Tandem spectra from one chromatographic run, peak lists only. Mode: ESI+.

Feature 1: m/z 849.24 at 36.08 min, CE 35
x=417.15 y=27, x=418.14 y=4, x=703.06 y=100, x=704.07 y=33
x=704.63 y=3, x=705.14 y=5, x=829.35 y=3, x=829.73 y=1
x=830.01 y=2, x=830.32 y=1

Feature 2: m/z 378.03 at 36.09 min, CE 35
x=307.87 y=4, x=308.90 y=13, x=309.91 y=100, x=310.91 y=11
x=360.97 y=1

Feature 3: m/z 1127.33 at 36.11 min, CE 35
x=487.14 y=7, x=515.04 y=8, x=532.96 y=9, x=694.96 y=24
x=996.56 y=8, x=1039.45 y=4, x=1039.66 y=4, x=1066.60 y=10
x=1067.54 y=100, x=1068.61 y=28, x=1069.64 y=6, x=1097.57 y=5
x=1107.56 y=28, x=1108.51 y=8

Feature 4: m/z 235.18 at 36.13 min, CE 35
x=85.92 y=100, x=86.98 y=7, x=193.91 y=1, x=194.77 y=1
x=195.01 y=1, x=199.03 y=1

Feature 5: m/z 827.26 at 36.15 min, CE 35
x=287.04 y=100, x=432.87 y=97, x=449.03 y=3, x=553.21 y=2
x=647.83 y=2, x=649.16 y=4, x=680.68 y=3, x=680.94 y=6
x=754.68 y=3, x=781.06 y=2, x=805.31 y=2, x=806.93 y=2
x=807.19 y=3, x=808.96 y=2

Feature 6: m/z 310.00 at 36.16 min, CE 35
x=176.89 y=11, x=201.80 y=14, x=203.91 y=22, x=209.09 y=12
x=243.96 y=30, x=244.96 y=15, x=245.99 y=65, x=246.94 y=16
x=266.89 y=8, x=267.86 y=66, x=268.84 y=7, x=280.96 y=11
x=281.92 y=100, x=282.99 y=12

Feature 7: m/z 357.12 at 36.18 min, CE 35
x=175.91 y=2, x=205.78 y=1, x=206.07 y=1, x=207.00 y=100
x=208.04 y=1, x=224.01 y=1, x=270.87 y=2, x=311.07 y=5
x=312.01 y=2, x=314.97 y=1, x=315.91 y=3, x=338.93 y=3

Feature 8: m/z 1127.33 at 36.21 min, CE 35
x=515.00 y=6, x=532.87 y=7, x=533.15 y=6, x=695.00 y=17
x=996.55 y=8, x=1066.52 y=13, x=1066.82 y=11, x=1067.50 y=100
x=1068.52 y=30, x=1069.49 y=5, x=1069.81 y=5, x=1107.44 y=26
x=1107.66 y=27, x=1108.53 y=7

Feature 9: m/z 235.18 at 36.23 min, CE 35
x=85.91 y=100, x=86.94 y=5, x=178.96 y=1

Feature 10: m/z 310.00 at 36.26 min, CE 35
x=176.87 y=29, x=201.90 y=14, x=203.83 y=25, x=209.00 y=11
x=243.97 y=43, x=244.92 y=27, x=245.96 y=69, x=246.92 y=21
x=266.88 y=11, x=267.82 y=72, x=268.82 y=10, x=280.91 y=16
x=281.86 y=100, x=282.88 y=13

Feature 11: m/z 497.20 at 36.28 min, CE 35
x=226.96 y=3, x=245.05 y=4, x=249.08 y=5, x=270.98 y=8
x=288.82 y=8, x=289.06 y=7, x=393.09 y=3, x=411.18 y=12
x=412.20 y=3, x=435.12 y=4, x=452.06 y=2, x=453.14 y=100
x=454.18 y=31, x=479.12 y=4

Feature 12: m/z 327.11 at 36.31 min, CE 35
x=176.98 y=100, x=269.06 y=1, x=309.05 y=3

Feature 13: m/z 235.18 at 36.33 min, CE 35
x=85.91 y=100, x=86.97 y=5, x=194.94 y=1

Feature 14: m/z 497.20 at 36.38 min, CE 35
x=227.05 y=3, x=244.99 y=6, x=249.05 y=5, x=270.99 y=7
x=286.93 y=2, x=288.95 y=19, x=290.01 y=3, x=411.14 y=9
x=435.13 y=5, x=436.04 y=2, x=453.14 y=100, x=454.16 y=28
x=479.02 y=4, x=479.36 y=2

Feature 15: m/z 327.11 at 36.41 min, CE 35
x=176.92 y=100, x=308.94 y=3

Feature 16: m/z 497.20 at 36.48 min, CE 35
x=227.01 y=4, x=244.98 y=4, x=249.04 y=3, x=270.98 y=8
x=287.06 y=2, x=288.96 y=18, x=290.05 y=2, x=411.17 y=11
x=412.27 y=2, x=435.14 y=5, x=453.15 y=100, x=454.14 y=20
x=479.14 y=5, x=480.09 y=3

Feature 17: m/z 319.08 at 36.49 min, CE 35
x=154.95 y=26, x=168.91 y=34, x=169.88 y=2, x=172.92 y=81
x=173.87 y=4, x=186.94 y=37, x=187.72 y=2, x=188.00 y=2
x=256.93 y=7, x=273.00 y=20, x=274.02 y=2, x=279.08 y=2
x=300.96 y=100, x=301.92 y=18

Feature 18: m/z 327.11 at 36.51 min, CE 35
x=177.05 y=100, x=309.01 y=3

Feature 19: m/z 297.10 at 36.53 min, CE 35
x=146.96 y=100, x=147.96 y=2, x=164.97 y=4, x=279.02 y=22

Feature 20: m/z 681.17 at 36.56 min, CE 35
x=286.99 y=88, x=287.95 y=6, x=432.96 y=100, x=433.96 y=8
x=532.94 y=2, x=534.82 y=3, x=535.00 y=3, x=548.76 y=1
x=644.63 y=1, x=660.64 y=2, x=660.92 y=3, x=661.71 y=3
x=662.03 y=2, x=662.88 y=3

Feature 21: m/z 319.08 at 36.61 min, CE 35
x=146.95 y=5, x=154.94 y=52, x=168.95 y=27, x=169.91 y=2
x=172.95 y=100, x=173.95 y=6, x=186.91 y=17, x=257.00 y=5
x=273.00 y=19, x=273.99 y=2, x=278.99 y=2, x=301.01 y=83
x=301.99 y=16, x=310.48 y=3

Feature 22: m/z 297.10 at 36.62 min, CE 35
x=146.95 y=100, x=147.90 y=1, x=164.97 y=5, x=279.00 y=21

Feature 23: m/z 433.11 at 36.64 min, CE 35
x=286.96 y=100, x=287.96 y=13

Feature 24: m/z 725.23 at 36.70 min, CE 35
x=287.01 y=32, x=329.05 y=5, x=353.10 y=2, x=397.01 y=7
x=415.04 y=7, x=432.91 y=100, x=433.91 y=2, x=474.91 y=3
x=525.00 y=2, x=542.90 y=2, x=560.94 y=5, x=561.95 y=2
x=578.93 y=51, x=579.95 y=4

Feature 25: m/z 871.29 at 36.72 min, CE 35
x=287.00 y=47, x=328.93 y=7, x=329.17 y=7, x=397.01 y=15
x=415.01 y=10, x=432.97 y=100, x=560.73 y=7, x=560.98 y=9
x=578.92 y=90, x=620.95 y=5, x=724.95 y=59, x=725.99 y=8
x=852.28 y=9, x=852.95 y=7

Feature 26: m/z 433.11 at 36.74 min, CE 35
x=286.95 y=100, x=287.99 y=14

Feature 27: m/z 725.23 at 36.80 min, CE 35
x=287.02 y=41, x=329.10 y=5, x=352.96 y=3, x=397.00 y=11
x=415.04 y=8, x=432.94 y=100, x=434.02 y=3, x=474.83 y=3
x=542.95 y=2, x=560.94 y=4, x=578.95 y=68, x=579.99 y=5
x=620.86 y=2, x=706.87 y=2

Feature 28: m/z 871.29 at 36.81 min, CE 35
x=287.04 y=53, x=329.09 y=9, x=353.11 y=7, x=397.09 y=15
x=415.04 y=8, x=432.94 y=100, x=561.09 y=7, x=578.93 y=85
x=579.92 y=8, x=724.91 y=52, x=725.98 y=7, x=852.26 y=10
x=852.82 y=11, x=853.22 y=7

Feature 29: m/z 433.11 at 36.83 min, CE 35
x=287.01 y=100, x=288.01 y=13

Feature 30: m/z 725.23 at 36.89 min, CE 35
x=287.05 y=30, x=329.03 y=6, x=353.12 y=3, x=397.04 y=11
x=415.03 y=8, x=432.96 y=100, x=433.84 y=3, x=475.00 y=2
x=542.96 y=2, x=560.64 y=2, x=560.96 y=5, x=578.93 y=59
x=579.96 y=5, x=706.91 y=2

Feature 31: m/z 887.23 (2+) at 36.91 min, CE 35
x=287.00 y=73, x=433.01 y=69, x=578.78 y=19, x=742.74 y=25
x=743.00 y=38, x=813.81 y=29, x=814.29 y=19, x=814.64 y=22
x=902.60 y=19, x=902.90 y=22, x=1048.67 y=100, x=1048.93 y=99
x=1049.80 y=66, x=1050.77 y=18

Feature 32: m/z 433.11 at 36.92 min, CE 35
x=286.99 y=100, x=287.97 y=14

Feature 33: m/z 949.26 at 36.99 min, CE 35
x=286.97 y=10, x=328.90 y=4, x=338.92 y=13, x=448.86 y=4
x=592.36 y=4, x=624.90 y=100, x=739.34 y=4, x=786.24 y=6
x=786.87 y=30, x=811.77 y=4, x=889.84 y=4, x=928.49 y=3
x=930.68 y=5, x=931.19 y=4

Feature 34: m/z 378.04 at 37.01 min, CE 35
x=307.91 y=4, x=308.92 y=15, x=309.92 y=100, x=310.86 y=12

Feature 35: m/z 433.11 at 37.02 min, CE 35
x=287.01 y=100, x=288.01 y=14

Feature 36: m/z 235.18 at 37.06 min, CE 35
x=85.95 y=100, x=86.91 y=4, x=194.93 y=1

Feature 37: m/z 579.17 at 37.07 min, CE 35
x=286.99 y=7, x=432.96 y=100, x=433.90 y=7

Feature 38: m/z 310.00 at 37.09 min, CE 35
x=176.96 y=19, x=201.83 y=13, x=203.86 y=19, x=209.05 y=7
x=243.95 y=28, x=244.93 y=18, x=245.98 y=68, x=246.87 y=16
x=267.83 y=51, x=268.83 y=6, x=280.70 y=7, x=280.99 y=10
x=281.87 y=100, x=282.87 y=13

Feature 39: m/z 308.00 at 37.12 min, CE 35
x=174.87 y=12, x=176.90 y=13, x=180.04 y=5, x=201.90 y=38
x=207.92 y=9, x=208.91 y=11, x=237.90 y=6, x=243.88 y=94
x=244.95 y=27, x=265.78 y=69, x=266.86 y=10, x=279.92 y=100
x=280.83 y=10, x=281.08 y=9

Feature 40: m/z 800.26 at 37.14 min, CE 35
x=271.04 y=10, x=291.08 y=15, x=323.02 y=36, x=341.00 y=100
x=388.80 y=7, x=388.99 y=8, x=406.70 y=12, x=407.00 y=13
x=424.71 y=13, x=588.89 y=8, x=606.56 y=9, x=606.80 y=7
x=638.92 y=8, x=708.04 y=7

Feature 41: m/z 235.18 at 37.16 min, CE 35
x=85.94 y=100, x=86.93 y=5, x=194.90 y=2

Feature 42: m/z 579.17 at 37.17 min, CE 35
x=287.02 y=8, x=432.87 y=100, x=433.93 y=9, x=569.67 y=2

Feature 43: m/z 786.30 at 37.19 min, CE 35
x=292.98 y=3, x=307.04 y=2, x=482.92 y=2, x=483.13 y=3
x=501.20 y=3, x=557.06 y=6, x=574.95 y=23, x=592.57 y=4
x=592.85 y=3, x=715.03 y=2, x=732.94 y=15, x=750.99 y=100
x=752.03 y=5, x=754.13 y=3

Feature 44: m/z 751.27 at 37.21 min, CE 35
x=292.97 y=43, x=307.13 y=12, x=381.04 y=6, x=447.00 y=5
x=464.95 y=8, x=465.17 y=7, x=482.97 y=10, x=538.96 y=15
x=557.03 y=25, x=575.09 y=7, x=708.39 y=7, x=715.00 y=5
x=733.00 y=100, x=733.88 y=5

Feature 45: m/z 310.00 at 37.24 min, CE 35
x=176.95 y=25, x=201.91 y=10, x=203.90 y=22, x=207.99 y=7
x=208.83 y=8, x=243.92 y=34, x=244.99 y=19, x=245.97 y=74
x=247.02 y=19, x=267.82 y=63, x=268.82 y=7, x=280.96 y=12
x=281.91 y=100, x=282.98 y=11

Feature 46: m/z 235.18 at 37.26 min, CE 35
x=85.96 y=100, x=86.95 y=6

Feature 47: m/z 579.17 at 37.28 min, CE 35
x=262.93 y=4, x=263.90 y=1, x=286.99 y=9, x=430.92 y=2
x=432.91 y=100, x=433.91 y=10, x=505.00 y=2, x=560.82 y=1
x=569.22 y=1

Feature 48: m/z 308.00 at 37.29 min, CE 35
x=174.89 y=14, x=176.96 y=11, x=179.97 y=4, x=201.90 y=41
x=207.96 y=9, x=208.92 y=11, x=215.79 y=4, x=237.84 y=5
x=243.92 y=99, x=245.01 y=26, x=265.82 y=72, x=266.82 y=8
x=279.96 y=100, x=280.95 y=15

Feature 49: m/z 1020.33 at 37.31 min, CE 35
x=311.00 y=17, x=323.07 y=14, x=340.98 y=21, x=499.93 y=36
x=540.91 y=14, x=559.05 y=26, x=588.82 y=28, x=839.87 y=100
x=840.93 y=22, x=857.70 y=19, x=948.09 y=21, x=948.45 y=16
x=948.64 y=18, x=950.42 y=15

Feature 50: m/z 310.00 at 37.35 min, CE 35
x=176.91 y=26, x=201.94 y=11, x=203.91 y=30, x=207.95 y=8
x=208.99 y=13, x=243.88 y=28, x=245.00 y=19, x=245.96 y=72
x=246.96 y=20, x=266.84 y=11, x=267.82 y=64, x=280.96 y=14
x=281.90 y=100, x=282.94 y=11

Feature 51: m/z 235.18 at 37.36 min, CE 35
x=86.00 y=100, x=86.97 y=7, x=215.83 y=2, x=216.00 y=2

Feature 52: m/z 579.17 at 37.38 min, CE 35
x=262.98 y=2, x=287.00 y=8, x=287.83 y=1, x=288.00 y=1
x=367.16 y=2, x=432.09 y=1, x=432.95 y=100, x=433.92 y=8
x=548.07 y=1, x=548.68 y=1, x=549.11 y=2, x=549.73 y=1

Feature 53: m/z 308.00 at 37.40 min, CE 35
x=174.88 y=9, x=176.96 y=24, x=179.99 y=7, x=201.90 y=41
x=208.00 y=11, x=209.04 y=19, x=237.83 y=5, x=243.99 y=100
x=245.00 y=25, x=245.92 y=4, x=265.90 y=65, x=266.87 y=9
x=279.93 y=91, x=280.91 y=13

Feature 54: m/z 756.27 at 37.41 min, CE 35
x=311.10 y=25, x=323.05 y=23, x=325.08 y=17, x=522.77 y=8
x=523.11 y=13, x=541.04 y=16, x=558.97 y=100, x=559.99 y=16
x=588.89 y=30, x=589.98 y=7, x=720.77 y=82, x=721.61 y=12
x=721.98 y=14, x=737.04 y=9

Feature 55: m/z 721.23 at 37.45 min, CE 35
x=311.01 y=40, x=323.02 y=51, x=325.01 y=19, x=325.18 y=22
x=335.13 y=16, x=364.93 y=17, x=523.01 y=26, x=540.97 y=31
x=559.00 y=100, x=570.95 y=15, x=588.97 y=25, x=701.86 y=20
x=702.83 y=22, x=703.12 y=15

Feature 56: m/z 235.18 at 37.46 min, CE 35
x=85.96 y=100, x=87.02 y=7, x=216.00 y=3, x=216.27 y=1
x=217.04 y=1

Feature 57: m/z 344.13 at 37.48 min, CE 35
x=177.02 y=50, x=309.08 y=3, x=312.87 y=2, x=324.90 y=1
x=325.21 y=2, x=326.60 y=100, x=327.64 y=2

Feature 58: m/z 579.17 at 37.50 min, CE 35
x=287.01 y=9, x=288.05 y=1, x=367.02 y=1, x=367.22 y=2
x=432.96 y=100, x=433.91 y=12, x=488.99 y=1, x=504.82 y=2
x=549.11 y=2, x=549.65 y=2, x=551.15 y=1, x=569.31 y=1
x=569.67 y=1

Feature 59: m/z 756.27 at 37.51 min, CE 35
x=311.03 y=27, x=323.03 y=36, x=325.05 y=13, x=340.86 y=16
x=523.12 y=13, x=540.96 y=25, x=558.80 y=90, x=559.07 y=100
x=559.98 y=22, x=588.97 y=31, x=720.26 y=21, x=720.85 y=98
x=721.89 y=22, x=737.01 y=16

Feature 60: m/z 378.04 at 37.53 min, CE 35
x=229.00 y=1, x=307.90 y=4, x=308.91 y=13, x=309.91 y=100
x=310.83 y=11

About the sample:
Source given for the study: Lotus japonicus
MS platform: LTQ-FT (Thermo Fisher Scientific)
Run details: tissue: leaf; ecotype: MG-20; organism: Lotus japonicus
Study: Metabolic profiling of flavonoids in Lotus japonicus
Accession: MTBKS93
